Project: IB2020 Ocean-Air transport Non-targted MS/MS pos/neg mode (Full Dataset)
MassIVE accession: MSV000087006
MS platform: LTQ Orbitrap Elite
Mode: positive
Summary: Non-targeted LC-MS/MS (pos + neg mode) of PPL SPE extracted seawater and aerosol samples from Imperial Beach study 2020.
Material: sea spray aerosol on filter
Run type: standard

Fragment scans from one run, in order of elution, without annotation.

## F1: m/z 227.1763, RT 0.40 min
{"mzs": [53.007, 100.111, 101.854, 117.138, 155.962, 187.111, 199.075, 209.164, 227.175], "intensities": [1.3, 66.1, 1.5, 1.5, 1.5, 1.5, 1.6, 45.9, 100.0]}

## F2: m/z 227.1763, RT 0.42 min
{"mzs": [100.112, 105.049, 117.139, 131.045, 194.154, 199.075, 200.176, 209.164, 227.175], "intensities": [68.0, 1.7, 1.5, 1.7, 1.6, 1.6, 1.4, 45.5, 100.0]}

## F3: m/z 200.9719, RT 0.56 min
{"mzs": [53.064, 55.077, 128.143, 157.031], "intensities": [40.3, 42.3, 80.0, 100.0]}

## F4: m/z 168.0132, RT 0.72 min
{"mzs": [130.981, 144.997, 153.997, 168.013], "intensities": [15.7, 100.0, 3.2, 7.8]}

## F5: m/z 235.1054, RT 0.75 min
{"mzs": [111.053, 113.963, 131.974, 151.038, 175.110, 189.126, 193.121, 217.121, 217.157, 235.106], "intensities": [17.9, 3.6, 6.1, 47.9, 2.3, 1.8, 1.7, 2.3, 2.4, 100.0]}

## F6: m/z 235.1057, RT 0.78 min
{"mzs": [111.053, 113.963, 131.974, 151.039, 175.111, 179.106, 189.090, 189.127, 217.086, 235.106], "intensities": [16.5, 2.6, 5.3, 47.5, 2.1, 1.9, 1.8, 1.6, 2.0, 100.0]}

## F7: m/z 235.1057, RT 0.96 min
{"mzs": [111.053, 131.973, 151.038, 163.027, 193.122, 207.053, 217.121, 217.158, 225.063, 235.106], "intensities": [18.9, 1.9, 50.0, 2.1, 1.6, 10.8, 2.5, 1.5, 1.5, 100.0]}

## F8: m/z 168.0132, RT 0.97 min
{"mzs": [116.965, 130.982, 144.997, 153.997, 168.013], "intensities": [2.0, 14.4, 100.0, 3.3, 7.7]}

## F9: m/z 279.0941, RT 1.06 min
{"mzs": [92.992, 131.001, 185.024, 209.129, 219.057, 221.115, 234.023, 261.148, 261.183, 279.093], "intensities": [1.1, 1.4, 1.3, 1.2, 2.3, 1.3, 1.1, 2.0, 1.4, 100.0]}

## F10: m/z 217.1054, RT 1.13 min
{"mzs": [69.935, 159.115, 161.095, 171.081, 175.075, 189.090, 199.074, 199.111, 199.147, 217.104], "intensities": [1.1, 1.0, 1.0, 1.4, 2.5, 1.8, 2.7, 1.6, 1.5, 100.0]}

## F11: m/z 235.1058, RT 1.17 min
{"mzs": [111.053, 151.038, 175.112, 189.091, 189.127, 193.086, 193.123, 217.123, 235.106], "intensities": [16.3, 45.5, 1.4, 1.2, 1.0, 1.1, 1.3, 2.4, 100.0]}

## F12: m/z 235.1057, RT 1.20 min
{"mzs": [111.053, 113.963, 151.039, 175.074, 175.111, 189.127, 193.121, 217.086, 217.121, 235.106], "intensities": [17.9, 1.2, 48.4, 1.0, 1.4, 1.1, 1.2, 1.6, 2.0, 100.0]}

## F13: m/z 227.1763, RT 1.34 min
{"mzs": [100.112, 117.138, 209.164, 227.175], "intensities": [60.7, 1.5, 39.7, 100.0]}

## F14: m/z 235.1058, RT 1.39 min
{"mzs": [111.053, 151.038, 175.075, 177.090, 193.122, 217.085, 217.121, 235.106], "intensities": [15.8, 50.1, 1.6, 1.1, 1.7, 1.2, 1.3, 100.0]}

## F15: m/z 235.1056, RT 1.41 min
{"mzs": [111.053, 151.038, 189.091, 193.085, 193.121, 207.052, 217.084, 217.121, 217.158, 235.106], "intensities": [15.5, 47.6, 1.4, 1.3, 1.3, 1.2, 1.2, 2.3, 1.6, 100.0]}

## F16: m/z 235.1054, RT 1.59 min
{"mzs": [111.053, 151.038, 175.110, 189.125, 193.121, 207.099, 217.084, 217.120, 235.106], "intensities": [16.0, 49.9, 1.3, 1.2, 1.6, 1.4, 1.3, 2.1, 100.0]}

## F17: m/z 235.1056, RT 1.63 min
{"mzs": [111.053, 151.039, 189.091, 189.127, 193.122, 217.085, 217.122, 217.159, 235.106], "intensities": [16.1, 48.0, 1.3, 1.3, 1.0, 1.7, 2.4, 1.6, 100.0]}

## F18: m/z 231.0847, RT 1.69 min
{"mzs": [141.113, 147.080, 173.096, 185.095, 189.091, 202.066, 210.922, 213.091, 213.127, 231.084], "intensities": [2.8, 2.8, 3.1, 5.1, 5.9, 2.7, 6.8, 4.6, 4.5, 100.0]}

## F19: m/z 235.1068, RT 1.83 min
{"mzs": [111.053, 151.038, 175.075, 189.091, 189.126, 193.122, 217.123, 217.159, 235.106], "intensities": [17.9, 44.9, 1.2, 1.4, 1.3, 1.7, 2.4, 1.3, 100.0]}

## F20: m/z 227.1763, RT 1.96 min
{"mzs": [100.112, 117.138, 209.164, 227.175], "intensities": [61.6, 1.5, 43.0, 100.0]}

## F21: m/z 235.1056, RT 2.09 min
{"mzs": [111.053, 151.038, 175.111, 193.122, 217.085, 217.121, 235.106], "intensities": [18.4, 52.3, 1.8, 1.3, 1.3, 2.5, 100.0]}

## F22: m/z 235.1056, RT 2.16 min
{"mzs": [111.053, 127.124, 151.038, 175.112, 189.091, 207.101, 217.085, 217.122, 235.106], "intensities": [15.7, 1.6, 51.8, 1.4, 1.5, 1.4, 1.3, 2.3, 100.0]}

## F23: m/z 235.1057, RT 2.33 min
{"mzs": [111.053, 151.039, 175.112, 189.126, 217.086, 217.122, 217.158, 235.106], "intensities": [16.7, 48.5, 1.4, 1.6, 2.2, 1.8, 1.2, 100.0]}

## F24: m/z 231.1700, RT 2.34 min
{"mzs": [71.105, 175.112, 175.901, 180.041, 186.112, 189.089, 192.015, 210.922], "intensities": [53.6, 53.3, 61.8, 57.3, 100.0, 63.2, 55.2, 87.0]}

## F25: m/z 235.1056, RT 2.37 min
{"mzs": [111.053, 151.038, 161.095, 175.075, 175.111, 207.100, 217.087, 217.123, 217.159, 235.106], "intensities": [18.1, 53.4, 1.3, 1.4, 1.8, 1.7, 1.6, 1.6, 1.6, 100.0]}

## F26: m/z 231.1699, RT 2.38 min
{"mzs": [66.074, 106.941, 110.950, 141.848, 185.018, 203.104, 210.920, 213.091, 213.126, 231.173], "intensities": [50.3, 56.8, 53.4, 55.6, 53.1, 56.2, 61.7, 57.7, 97.6, 100.0]}

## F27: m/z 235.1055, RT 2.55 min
{"mzs": [111.053, 151.038, 175.075, 175.111, 179.107, 217.085, 217.122, 217.158, 235.106], "intensities": [16.1, 48.5, 1.3, 1.4, 1.4, 1.7, 2.7, 1.8, 100.0]}

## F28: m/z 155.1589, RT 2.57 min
{"mzs": [91.054, 92.060, 113.963, 121.098, 131.974, 155.159], "intensities": [16.4, 26.9, 2.1, 69.3, 3.3, 100.0]}

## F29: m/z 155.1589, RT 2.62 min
{"mzs": [91.054, 92.060, 93.066, 113.963, 121.098, 131.974, 155.159], "intensities": [16.8, 27.3, 1.5, 1.8, 75.0, 2.7, 100.0]}

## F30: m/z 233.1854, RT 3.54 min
{"mzs": [95.086, 159.115, 173.096, 173.132, 175.111, 187.111, 191.106, 215.106, 215.143, 233.189], "intensities": [45.3, 44.1, 69.0, 66.4, 71.4, 74.1, 100.0, 67.4, 86.8, 49.5]}
